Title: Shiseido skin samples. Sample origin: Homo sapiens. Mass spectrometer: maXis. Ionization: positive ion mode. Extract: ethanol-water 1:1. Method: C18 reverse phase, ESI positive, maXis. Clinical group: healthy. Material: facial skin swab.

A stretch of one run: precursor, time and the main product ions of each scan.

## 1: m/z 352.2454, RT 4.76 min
m/e	intensity
123.1158	0.21
166.0512	0.25
207.0527	0.20
207.1558	0.22
221.1488	0.16
226.8523	0.24
229.9120	0.18
262.8274	0.13
262.9263	0.27
295.1896	0.14
316.7736	0.19
316.9064	0.16
319.8998	0.23
330.9183	0.12
331.1711	0.18
345.9846	0.05
350.1854	0.21
352.2466	1.00

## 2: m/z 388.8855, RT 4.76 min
m/e	intensity
116.9346	0.24
125.0939	0.32
137.0614	0.27
165.1039	0.27
219.2206	0.33
245.8951	0.29
254.8752	0.24
257.0809	0.24
292.9040	0.28
314.8495	0.35
329.2095	1.00
332.8630	0.30
333.0782	0.27
352.8701	0.54
370.8803	0.58
379.8846	0.26
386.8808	0.52
388.8833	0.57

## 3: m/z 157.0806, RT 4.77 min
m/e	intensity
84.9620	0.75
125.0490	1.00
133.9778	0.99

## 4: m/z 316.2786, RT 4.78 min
m/e	intensity
97.1001	0.04
118.0809	0.04
161.9548	0.05
179.1721	0.04
197.1954	0.10
246.1016	0.04
250.2534	0.21
251.2529	0.04
263.2297	0.08
264.2382	0.05
280.2621	1.00
281.2627	0.30
291.8936	0.04
295.9016	0.05
298.2754	0.40
299.2756	0.13
302.1826	0.05
316.2802	0.29

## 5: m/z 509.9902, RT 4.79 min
m/e	intensity
177.1112	0.20
193.1232	0.20
224.8888	0.27
228.9170	0.28
259.1543	0.22
288.1310	0.17
321.1801	0.21
330.9536	0.17
341.9407	0.19
425.2017	0.19
427.0443	0.24
438.9558	0.20
446.2183	0.16
473.1797	0.24
498.4921	1.00
507.2529	0.16
507.5083	0.51
507.9975	0.20

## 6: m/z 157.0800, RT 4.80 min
m/e	intensity
102.9658	0.09
116.0001	0.02
116.9742	0.07
124.9727	0.08
133.9800	0.20
139.1137	0.05
157.0828	1.00

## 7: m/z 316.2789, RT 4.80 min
m/e	intensity
197.1897	0.07
250.2524	0.12
262.2508	0.04
278.2472	0.07
280.2621	1.00
281.2650	0.21
298.2723	0.27
299.2769	0.05

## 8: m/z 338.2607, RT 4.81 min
m/e	intensity
109.0972	0.05
123.0416	0.05
191.0528	0.05
205.1278	0.05
212.0539	0.05
227.1768	0.01
241.0498	0.05
257.1036	0.01
267.9188	0.03
271.1377	0.06
279.1188	0.05
317.1752	0.05
322.8835	0.07
329.8842	0.06
330.8923	0.01
334.7070	0.02
336.6837	0.01
338.2653	1.00

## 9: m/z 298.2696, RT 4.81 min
m/e	intensity
150.9710	0.12
193.1935	0.14
224.8970	0.13
226.2510	0.15
237.0834	0.14
238.1056	0.11
257.2639	0.08
261.1183	0.04
262.2543	0.16
280.2615	1.00
281.2512	0.20
282.2651	0.11
283.1791	0.10
298.2733	0.10

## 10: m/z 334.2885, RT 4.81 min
m/e	intensity
93.0722	0.49
107.0851	0.37
109.0987	0.44
152.1422	0.54
211.0159	0.52
252.2755	0.63
256.2127	0.62
263.0717	0.65
285.8398	0.42
297.1833	0.43
300.0150	0.59
306.8955	0.67
308.9139	0.66
314.2176	0.36
315.1955	0.63
316.2881	1.00
317.2812	0.80
328.9124	0.40

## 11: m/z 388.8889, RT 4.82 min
m/e	intensity
289.0918	0.17
290.9355	0.23
295.1970	0.18
302.9606	0.20
304.3411	0.23
334.8555	0.18
335.1646	0.16
344.8214	0.18
345.2376	0.21
352.8641	0.29
360.3571	0.21
361.3832	0.15
368.8789	0.19
370.2722	0.20
371.1796	0.18
372.2391	0.24
386.8868	0.32
388.8923	1.00

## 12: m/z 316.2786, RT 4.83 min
m/e	intensity
197.1906	0.06
250.2512	0.14
262.2502	0.04
278.2467	0.05
280.2621	1.00
281.2652	0.18
298.2724	0.30
299.2752	0.04
316.2832	0.29

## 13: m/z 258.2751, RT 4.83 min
m/e	intensity
90.0891	0.05
117.0896	0.02
193.0003	0.06
202.9154	0.03
217.1259	0.03
230.9286	0.06
252.9632	0.10
258.2774	1.00

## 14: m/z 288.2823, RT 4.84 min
m/e	intensity
88.0774	1.00
106.0904	0.50
136.0051	0.30
165.0419	0.31
204.1817	0.40
242.9529	0.14
244.0118	0.07
246.1335	0.40
250.9895	0.38
254.0666	0.17
266.8591	0.06
286.3068	0.29

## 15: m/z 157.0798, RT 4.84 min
m/e	intensity
106.9597	0.13
120.9655	0.11
133.9789	0.13
134.9456	0.16
137.9623	0.15
152.9876	0.15
157.0831	1.00

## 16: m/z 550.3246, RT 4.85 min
m/e	intensity
103.0758	0.15
147.1017	0.06
177.1157	0.05
194.1204	0.06
219.0096	0.05
222.1376	0.05
284.1633	0.06
300.0961	0.06
336.1916	0.05
428.7689	0.06
522.7175	0.06
526.9832	0.13
528.0146	0.06
530.7722	0.06
547.3210	0.10
547.8659	0.17
548.3530	0.11
550.3291	1.00

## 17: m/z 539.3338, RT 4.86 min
m/e	intensity
103.0743	0.62
117.0896	1.00
133.1072	0.77
147.0972	0.44
147.1555	0.44
164.0175	0.36
177.1119	0.49
187.1125	0.35
189.1434	0.32
202.1255	0.53
221.1376	0.43
297.1841	0.34
334.1828	0.35
397.1555	0.41
403.2428	0.35
408.8190	0.32
465.5326	0.46
527.0051	0.33

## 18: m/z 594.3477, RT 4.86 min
m/e	intensity
103.0775	0.89
117.0912	0.21
133.0839	0.45
147.1004	1.00
162.1257	0.22
177.1114	0.28
183.1194	0.24
206.1450	0.29
299.9565	0.20
360.8931	0.29
370.8466	0.24
401.2062	0.24
428.3556	0.26
476.2170	0.20
510.3669	0.21
572.3978	0.20
591.8763	0.70
592.3770	0.47

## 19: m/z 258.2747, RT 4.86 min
m/e	intensity
99.1164	0.08
199.9446	0.13
200.0733	0.10
203.1783	0.10
234.9975	0.10
240.8615	0.07
242.2015	0.03
258.2775	1.00

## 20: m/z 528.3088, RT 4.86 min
m/e	intensity
103.1060	0.11
117.0896	0.15
147.1052	0.11
177.1073	0.11
276.1698	0.09
309.2048	0.10
356.2247	0.08
368.0905	0.10
433.3350	0.10
437.2323	0.08
460.7906	0.09
470.3195	0.11
476.9960	0.11
485.3248	0.11
498.4944	0.08
507.5001	0.29
525.3190	0.08
528.3145	1.00

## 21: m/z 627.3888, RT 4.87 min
m/e	intensity
85.0647	0.12
103.0750	1.00
117.0899	0.26
118.0843	0.13
129.0772	0.17
133.0835	0.17
147.1021	0.27
161.1199	0.30
177.1079	0.23
191.1263	0.14
223.1494	0.14
283.2619	0.11
297.1910	0.11
340.6704	0.14
369.8654	0.11
426.2422	0.11
526.8997	0.15
625.3444	0.12

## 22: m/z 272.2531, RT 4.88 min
m/e	intensity
104.0730	0.05
133.0639	0.03
215.0130	0.03
218.1292	0.04
224.2343	0.08
230.0397	0.04
237.2247	0.05
252.9301	0.04
252.9556	0.03
253.8332	0.02
253.9732	0.04
254.2446	0.59
254.3218	0.02
255.2504	0.20
261.0821	0.06
262.9344	0.06
272.2565	1.00

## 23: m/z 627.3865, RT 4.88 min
m/e	intensity
89.0612	0.36
103.0747	0.98
117.0896	1.00
136.1036	0.40
147.0992	0.48
161.1182	0.64
165.1116	0.37
177.1196	0.82
191.1240	0.66
209.1308	0.41
231.1398	0.52
233.1431	0.55
330.7248	0.37
347.2139	0.43
349.0978	0.52
366.8687	0.48
370.2370	0.36
614.6349	0.38

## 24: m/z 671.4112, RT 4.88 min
m/e	intensity
103.0753	1.00
117.0890	0.32
131.1132	0.15
147.1031	0.23
177.1108	0.32
239.1499	0.22
251.1838	0.18
262.1472	0.16
279.1756	0.15
284.1082	0.18
314.3894	0.21
325.2274	0.29
424.7692	0.20
430.1474	0.16
478.0315	0.20
523.3173	0.22
648.3826	0.16
669.3817	0.18

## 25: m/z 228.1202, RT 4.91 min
m/e	intensity
98.9746	1.00
100.0279	0.30
109.0992	0.38
135.0025	0.28
158.9806	0.24
169.0993	0.47
189.0050	0.31
195.0162	0.27
196.1060	0.70
204.9436	0.32
205.1171	0.45
206.9768	0.21
209.1127	0.35
210.1543	0.31
210.9549	0.33
212.2383	0.19
214.1112	0.30
219.0103	0.32

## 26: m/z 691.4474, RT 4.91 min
m/e	intensity
103.0761	0.45
117.0873	0.26
161.1160	0.21
230.2479	0.12
328.1845	0.13
342.3081	0.13
357.2184	1.00
375.2251	0.15
481.2918	0.12
496.4420	0.16
519.1611	0.12
548.7854	0.13
564.5917	0.17
591.9221	0.15
605.0812	0.14
625.4333	0.23
627.4371	0.17
675.4143	0.12

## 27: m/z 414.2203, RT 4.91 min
m/e	intensity
80.9474	0.28
100.9801	0.25
147.0971	0.32
147.1161	0.25
151.0619	0.26
159.0600	0.38
167.0408	0.35
191.0729	0.36
230.2534	0.45
252.0628	0.26
263.8354	0.28
277.0854	0.27
332.8974	0.33
334.8551	0.25
382.1941	1.00
383.4535	0.33
404.4664	0.35
412.3815	0.34

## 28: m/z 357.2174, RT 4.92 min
m/e	intensity
109.1005	0.62
113.0660	0.66
114.0531	0.32
159.0762	1.00
183.1766	0.29
239.9363	0.36
250.9421	0.36
256.8707	0.33
259.8964	0.28
269.9167	0.48
290.8987	0.36
300.0251	0.45
300.1709	0.34
300.8857	0.35
339.2148	0.29
340.8753	0.32
341.2388	0.83
342.2570	0.36

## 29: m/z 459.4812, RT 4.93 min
m/e	intensity
230.2468	1.00
231.2497	0.13
459.4858	0.22

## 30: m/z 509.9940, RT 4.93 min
m/e	intensity
89.0572	0.30
137.1341	0.39
199.0764	0.32
247.1543	0.35
288.6851	0.41
299.9030	0.32
330.9386	0.32
337.8458	0.44
386.4180	0.38
413.9204	0.32
421.5188	0.46
426.8419	0.33
451.5060	0.39
489.8404	0.33
498.5017	0.87
498.8308	0.43
507.5044	1.00
508.0222	0.45

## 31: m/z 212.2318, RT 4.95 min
m/e	intensity
154.9564	0.27
166.9288	0.18
188.9721	0.18
195.1409	0.16
212.2337	1.00

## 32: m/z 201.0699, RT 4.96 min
m/e	intensity
141.0055	0.13
160.9602	0.21
173.1010	0.15
176.9697	0.09
176.9903	0.12
179.0812	0.21
201.0690	1.00

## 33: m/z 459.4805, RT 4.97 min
m/e	intensity
230.2458	1.00
231.2490	0.16

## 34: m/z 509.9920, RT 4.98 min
m/e	intensity
202.1095	0.18
231.2578	0.17
233.0711	0.15
311.0532	0.15
330.9661	0.19
340.8947	0.19
391.2431	0.15
413.1814	0.16
421.3719	0.17
435.8895	0.16
451.2051	0.16
452.7846	0.37
463.4641	0.18
466.8195	0.15
483.9915	0.17
488.9673	0.17
498.4902	0.96
507.4988	1.00

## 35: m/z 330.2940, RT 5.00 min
m/e	intensity
95.0861	0.09
152.0678	0.07
152.9047	0.12
198.2247	0.09
208.2030	0.08
262.2552	0.08
264.2673	0.24
265.2795	0.12
267.8247	0.07
270.8811	0.10
274.2523	0.07
288.9233	0.07
294.2792	1.00
295.2831	0.20
301.8845	0.10
302.8778	0.12
312.2909	0.28
312.9379	0.08

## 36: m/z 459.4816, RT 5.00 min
m/e	intensity
113.0709	0.23
123.0826	0.21
156.0381	0.26
199.1077	0.27
230.2457	1.00
335.9735	0.18
349.3066	0.38
352.7830	0.27
361.2013	0.29
370.0135	0.25
408.8219	0.28
413.8338	0.42
419.2096	0.30
429.9823	0.18
430.8464	0.27
432.8342	0.24
452.5053	0.42
459.4851	0.94

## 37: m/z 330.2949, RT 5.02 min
m/e	intensity
137.1320	0.20
211.0628	0.26
230.2486	0.20
264.2645	0.81
265.2705	0.58
277.2413	0.34
278.2758	0.22
291.8931	0.41
294.2352	0.19
294.2766	1.00
295.1918	0.20
295.2758	0.44
296.2778	0.34
306.1236	0.22
312.2733	0.28
312.9218	0.20
313.2467	0.22
313.2879	0.47

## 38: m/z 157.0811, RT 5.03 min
m/e	intensity
84.9598	0.16
100.9543	0.10
124.9730	0.13
133.9757	0.19
134.0270	0.02
142.9870	0.19
157.0829	1.00

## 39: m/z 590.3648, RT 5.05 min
m/e	intensity
85.0655	0.13
103.0735	1.00
104.0779	0.21
133.0856	0.24
147.1030	0.29
161.1130	0.20
173.1214	0.13
175.1329	0.18
178.1111	0.12
191.1278	0.15
219.1654	0.14
227.1263	0.30
238.1576	0.17
341.2222	0.11
345.3589	0.11
377.2214	0.13
402.2210	0.16
531.7090	0.16

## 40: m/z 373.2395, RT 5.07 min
m/e	intensity
224.9307	0.11
271.2806	0.08
289.2155	0.14
296.8776	0.08
313.2130	1.00
314.2157	0.18
314.8563	0.12
315.2152	0.08
330.2202	0.10
336.1557	0.10
338.4050	0.10
354.3809	0.11
355.2646	0.10
358.2046	0.09
361.1849	0.11
363.1500	0.09
371.2284	0.09
373.2416	0.56

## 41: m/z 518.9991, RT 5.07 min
m/e	intensity
89.0604	0.39
133.0627	0.29
201.8821	0.25
221.1396	0.58
278.2110	0.24
331.2009	0.22
345.8835	0.29
368.8755	0.24
413.2776	0.26
427.7358	0.30
445.8414	0.24
454.1864	0.26
491.2923	0.25
498.4785	0.58
498.9991	0.29
507.4994	1.00
508.0091	0.39
508.5025	0.30

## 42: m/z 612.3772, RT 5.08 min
m/e	intensity
103.0731	0.60
117.0914	1.00
133.0947	0.47
134.0905	0.45
147.1052	0.72
161.1108	0.54
191.1321	0.46
237.2218	0.43
308.9074	0.39
327.6865	0.40
366.9060	0.41
401.3014	0.47
416.2848	0.55
417.8245	0.44
487.8887	0.46
496.9411	0.47
592.7625	0.59
610.6461	0.42

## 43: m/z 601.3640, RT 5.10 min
m/e	intensity
117.0947	0.12
127.0759	0.13
272.9223	0.10
287.1941	0.10
312.1794	0.10
323.3214	0.15
389.2176	0.11
389.8771	0.10
417.8438	0.11
439.2724	0.12
463.8243	0.10
474.8365	0.11
519.3342	0.10
523.7980	0.12
547.3873	0.11
580.8586	0.10
598.8908	0.10
601.3623	1.00

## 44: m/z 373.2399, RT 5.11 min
m/e	intensity
224.8944	0.04
313.2141	1.00
314.2123	0.21
315.2229	0.06
336.8817	0.05
343.1764	0.05
363.1821	0.04

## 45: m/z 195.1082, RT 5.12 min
m/e	intensity
98.9878	0.29
133.1008	0.25
134.0089	0.05
154.1103	0.28
162.0936	0.22
174.0721	0.22
174.0956	0.24
176.9791	1.00
192.1046	0.32

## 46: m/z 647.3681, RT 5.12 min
m/e	intensity
89.0599	0.33
133.0838	0.30
143.1141	0.31
182.1597	0.34
197.1297	0.35
297.1870	0.31
322.3986	0.43
337.9859	0.30
453.3591	0.38
474.9237	0.33
499.3313	0.28
529.3276	0.30
532.0621	0.69
554.8067	0.32
597.4133	0.29
635.4576	0.29
643.8950	0.30
645.3896	1.00

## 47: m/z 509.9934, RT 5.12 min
m/e	intensity
89.0595	0.26
161.1199	0.21
182.1133	0.20
198.1335	0.18
235.1509	0.18
263.9489	0.19
317.0235	0.18
341.9335	0.18
377.4630	0.28
384.8327	0.31
448.7330	0.24
451.4918	0.19
456.7072	0.27
480.4774	0.20
498.4906	0.47
498.9969	0.46
507.3735	0.24
507.4961	1.00

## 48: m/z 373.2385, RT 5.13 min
m/e	intensity
313.2121	1.00
313.2577	0.06
314.2160	0.11
355.2506	0.05

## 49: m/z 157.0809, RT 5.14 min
m/e	intensity
115.9688	0.23
125.9728	0.17
133.9780	0.29
157.0832	1.00

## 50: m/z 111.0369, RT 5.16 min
m/e	intensity
74.9771	0.54
79.0156	0.64
80.0159	0.79
87.9542	0.31
88.0239	0.65
88.0378	0.63
97.0257	0.91
98.9299	0.40
100.0301	0.48
109.0395	1.00

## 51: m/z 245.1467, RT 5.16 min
m/e	intensity
149.0553	0.14
185.0804	0.29
191.0210	0.16
220.0839	0.21
227.1710	0.22
245.1488	1.00

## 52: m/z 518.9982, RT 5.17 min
m/e	intensity
129.0857	0.22
143.1035	0.22
171.0713	0.19
248.8753	0.30
261.1526	0.19
310.9116	0.21
386.9738	0.25
395.4844	0.20
431.9428	0.31
440.2136	0.18
491.8103	0.21
494.8988	0.24
498.4783	0.39
503.0390	0.29
506.7556	0.19
507.4984	1.00
516.5098	0.43
517.1404	0.20

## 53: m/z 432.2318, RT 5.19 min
m/e	intensity
107.0851	0.08
119.0832	1.00
120.0870	0.07
135.0786	0.18
144.0256	0.06
175.0425	0.07
233.0755	0.10
242.0847	0.07
281.1409	0.15
300.1152	0.14
337.1362	0.06
367.0988	0.06
367.1487	0.16
380.7938	0.06
404.8396	0.06
412.3350	0.06
415.2092	0.78
416.2134	0.22

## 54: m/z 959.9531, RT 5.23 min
m/e	intensity
202.9950	0.66
371.3210	0.66
395.4841	0.61
459.7737	0.75
526.2841	0.64
538.2503	0.96
603.9743	0.61
646.2355	0.61
689.1365	0.76
697.3787	0.87
770.6844	0.72
811.4536	0.78
815.3361	0.76
859.2051	0.62
884.5655	1.00
914.6095	0.69
921.0418	0.91
957.4308	0.72

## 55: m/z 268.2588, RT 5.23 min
m/e	intensity
81.0723	0.12
128.1454	0.04
245.1517	0.09
248.9350	0.19
260.0305	0.12
268.2609	1.00

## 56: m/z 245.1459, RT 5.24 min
m/e	intensity
124.0945	0.55
181.0555	0.69
205.0231	0.59
221.1231	1.00
223.1964	0.56

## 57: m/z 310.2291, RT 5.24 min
m/e	intensity
161.1386	0.17
173.8720	0.05
194.9042	0.17
236.8725	0.15
252.8691	0.26
265.8777	0.26
266.2592	0.28
273.0938	0.25
273.8896	0.21
276.8729	0.24
291.1622	0.15
299.0435	0.11
310.2329	1.00

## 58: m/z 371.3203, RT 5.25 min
m/e	intensity
268.2622	1.00
269.2654	0.22

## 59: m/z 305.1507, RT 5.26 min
m/e	intensity
151.1132	0.65
193.0493	0.38
203.9180	0.62
226.8922	0.48
251.9113	0.16
261.0632	0.30
261.1207	0.64
263.9074	0.42
277.9146	0.35
286.2787	0.81
286.9943	0.34
289.0291	0.66
303.0973	0.30
303.1320	0.45
303.2955	1.00
303.3310	0.41

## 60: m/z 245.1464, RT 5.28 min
m/e	intensity
194.9062	0.63
217.1224	1.00
218.2046	0.36
228.9550	0.64

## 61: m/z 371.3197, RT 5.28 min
m/e	intensity
85.0282	0.13
214.9106	0.07
236.9064	0.09
237.8564	0.16
238.9158	0.05
258.0988	0.08
268.2624	1.00
268.3124	0.16
288.0858	0.07
304.0364	0.16
313.2014	0.10
342.3749	0.06
345.2362	0.12
346.9215	0.07
355.2327	0.14
369.2754	0.13
369.3097	0.09
371.3184	0.20

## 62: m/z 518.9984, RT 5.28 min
m/e	intensity
189.1095	0.21
230.1501	0.24
298.9706	0.24
315.1293	0.20
339.9381	0.20
360.1459	0.23
423.8116	0.23
426.8271	0.27
432.8286	0.30
481.2186	0.26
489.4761	0.22
490.2977	0.21
498.4883	1.00
507.4811	0.40
507.9985	0.25
510.0092	0.24
511.8174	0.26
517.3051	0.56

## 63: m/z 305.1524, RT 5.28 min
m/e	intensity
178.1260	0.09
179.9332	0.05
212.9150	0.03
262.9970	0.10
270.2178	0.08
271.0622	0.12
287.9132	0.07
303.1483	0.10
305.1541	1.00

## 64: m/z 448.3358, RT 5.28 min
m/e	intensity
137.1321	0.10
177.1042	0.12
191.1208	0.09
202.1025	0.09
261.8696	0.09
292.8920	0.16
297.8202	0.09
306.2374	0.14
309.1969	0.09
323.1665	0.11
341.3764	0.10
369.8477	0.10
374.8510	0.11
380.2717	0.12
388.3345	0.11
400.3548	0.13
428.8365	0.09
448.3390	1.00

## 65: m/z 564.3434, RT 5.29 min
m/e	intensity
89.0591	0.68
103.0734	0.41
117.0893	1.00
179.1341	0.40
191.0442	0.58
191.1277	0.36
323.1251	0.41
344.3323	0.49
374.3159	0.34
421.7867	0.42
425.8275	0.44
460.2975	0.51
470.7519	0.37
476.7954	0.40
492.4765	0.36
506.8749	0.44
562.3237	0.39
562.3672	0.39

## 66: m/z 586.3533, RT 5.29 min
m/e	intensity
89.0659	0.16
103.0799	0.25
117.0908	0.17
119.1048	0.15
147.1047	0.14
177.1183	0.20
189.9730	0.20
205.1423	0.26
267.1844	0.15
398.4157	0.19
405.8545	0.14
464.1465	0.18
489.8244	0.16
564.4270	0.15
567.9775	0.22
583.8800	0.32
584.3816	0.17
586.3588	1.00

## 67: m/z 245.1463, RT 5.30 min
m/e	intensity
151.1484	0.08
202.1012	0.07
218.0965	0.08
229.0695	0.07
243.1179	0.05
245.1496	1.00

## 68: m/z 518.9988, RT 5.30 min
m/e	intensity
103.0751	0.26
117.0940	0.17
126.0989	0.17
162.1173	0.17
189.1458	0.18
267.9985	0.17
308.2959	0.19
356.7671	0.24
363.2054	0.18
453.3088	0.21
458.2638	0.18
460.9656	0.19
498.4958	0.27
498.9874	0.23
507.4988	1.00
507.9999	0.58
517.0192	0.17
517.3127	0.65

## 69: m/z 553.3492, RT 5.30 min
m/e	intensity
103.0759	1.00
117.0898	0.60
147.0988	0.37
162.0553	0.30
179.1044	0.42
185.1572	0.35
191.1247	0.44
223.1462	0.54
289.1819	0.33
307.1973	0.37
316.9262	0.38
319.1997	0.41
347.2063	0.33
362.7224	0.38
381.2581	0.40
434.3640	0.39
450.8299	0.30
540.3206	0.41

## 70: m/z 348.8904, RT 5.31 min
m/e	intensity
101.0580	0.91
160.9913	0.80
183.1017	0.80
209.0676	0.89
215.0249	1.00
220.9339	0.78
233.0782	0.81
242.9041	0.72
255.0934	0.64
257.8530	0.91
300.8918	0.93
329.1850	0.71
332.2619	0.73
338.8867	0.96
338.9769	0.79
347.0262	0.84
347.2096	0.79
347.2549	0.82

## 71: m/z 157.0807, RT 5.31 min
m/e	intensity
79.1147	0.35
124.9692	1.00
133.9742	0.64
141.0918	0.99

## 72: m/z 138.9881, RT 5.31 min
m/e	intensity
84.9581	0.15
102.9685	0.40
120.9795	1.00

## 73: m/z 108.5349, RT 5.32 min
m/e	intensity
87.0049	0.38
88.0238	0.38
98.5121	1.00
98.7175	0.15
98.9935	0.11
108.5342	0.57

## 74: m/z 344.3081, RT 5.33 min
m/e	intensity
95.0847	0.10
225.2217	0.07
229.1236	0.12
269.8661	0.10
273.2698	0.07
279.2338	0.11
292.2643	0.07
297.9164	0.13
306.2777	0.08
306.9029	0.08
308.2950	1.00
309.2976	0.48
325.2541	0.08
326.3104	0.13
327.9149	0.06
332.8264	0.07
340.9827	0.07
342.3869	0.09
